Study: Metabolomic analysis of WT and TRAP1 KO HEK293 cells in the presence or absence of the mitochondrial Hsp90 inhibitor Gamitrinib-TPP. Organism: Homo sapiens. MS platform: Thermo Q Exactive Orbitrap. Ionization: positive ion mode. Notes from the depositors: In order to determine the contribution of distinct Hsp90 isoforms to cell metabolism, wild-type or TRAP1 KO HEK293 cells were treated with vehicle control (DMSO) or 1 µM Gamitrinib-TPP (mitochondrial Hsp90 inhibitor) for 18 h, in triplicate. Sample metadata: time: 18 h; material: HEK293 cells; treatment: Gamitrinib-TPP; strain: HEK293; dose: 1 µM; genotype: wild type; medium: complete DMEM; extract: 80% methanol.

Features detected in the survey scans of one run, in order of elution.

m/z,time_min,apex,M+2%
344.089,10.45,2.0e5,-
300.987,10.45,1.5e5,-
171.981,10.45,6.1e4,-
137.071,10.45,5.0e4,-
242.284,10.45,3.1e4,-
279.005,10.45,2.9e4,-
160.097,10.45,2.9e4,-
156.094,10.45,2.9e4,-
152.082,10.45,2.7e4,-
100.039,10.45,2.5e4,-
230.121,10.45,2.5e4,-
157.097,10.45,2.2e4,-
224.128,10.45,2.2e4,-
245.080,10.47,1.7e5,-
152.071,10.47,5.6e4,-
234.054,10.47,4.9e4,-
447.983,10.47,4.9e4,-
365.203,10.47,4.4e4,-
167.081,10.47,3.3e4,-
324.102,10.47,2.9e4,-
426.001,10.47,2.6e4,-
278.993,10.47,2.6e4,-
164.143,10.47,2.5e4,-
318.978,10.47,2.4e4,-
151.087,10.47,2.2e4,-
150.112,10.47,1.7e4,-
142.123,10.49,6.2e4,-
89.071,10.49,5.1e4,-
451.096,10.49,4.9e4,-
188.176,10.49,3.5e4,-
129.138,10.49,3.4e4,-
142.086,10.49,3.2e4,-
110.060,10.49,3.0e4,-
170.989,10.49,2.8e4,-
259.025,10.49,2.8e4,-
166.107,10.49,2.3e4,-
110.031,10.49,1.9e4,-
757.080,10.51,6.0e4,-
495.109,10.51,4.9e4,-
178.123,10.51,4.1e4,-
610.975,10.51,3.0e4,-
112.050,10.51,2.9e4,-
116.118,10.51,2.9e4,-
610.183,10.51,2.8e4,-
244.191,10.51,2.8e4,-
211.012,10.53,2.6e5,-
219.097,10.53,2.2e5,-
441.997,10.53,2.1e5,-
106.086,10.53,1.9e5,-
382.038,10.53,1.8e5,-
188.004,10.53,1.6e5,-
404.020,10.53,1.6e5,-
463.979,10.53,1.5e5,-
376.051,10.53,1.4e5,-
485.071,10.53,1.1e5,-
215.069,10.53,1.0e5,-
182.033,10.53,9.4e4,-
304.161,10.53,9.1e4,-
328.106,10.53,7.8e4,-
227.944,10.53,6.2e4,-
182.081,10.53,6.0e4,-
204.087,10.53,5.9e4,-
172.097,10.53,5.1e4,-
797.054,10.53,5.1e4,-
257.023,10.53,5.1e4,-
330.073,10.53,2.3e4,-
125.082,10.53,2.3e4,-
545.030,10.55,2.5e5,-
189.030,10.55,2.4e5,-
279.047,10.55,2.2e5,-
273.018,10.55,2.0e5,-
218.102,10.55,1.5e5,-
196.073,10.55,1.4e5,-
100.112,10.55,1.3e5,-
308.091,10.55,1.3e5,-
161.092,10.55,1.2e5,-
817.041,10.55,1.2e5,-
501.067,10.55,1.2e5,-
239.139,10.55,1.2e5,-
567.012,10.55,1.1e5,-
128.107,10.55,1.1e5,-
144.065,10.55,1.1e5,-
194.085,10.55,1.0e5,-
169.044,10.55,9.1e4,-
254.069,10.55,9.0e4,-
190.107,10.55,8.6e4,-
158.096,10.55,8.5e4,-
775.072,10.55,8.5e4,-
216.087,10.55,8.4e4,-
588.993,10.55,7.6e4,-
115.087,10.55,7.3e4,-
422.010,10.55,7.2e4,-
228.196,10.55,6.9e4,-
692.025,10.55,6.8e4,-
75.031,10.55,6.6e4,-
186.076,10.55,6.5e4,-
151.053,10.55,4.8e4,-
382.026,10.55,3.3e4,-
178.071,10.57,1.6e5,-
194.009,10.57,1.4e5,-
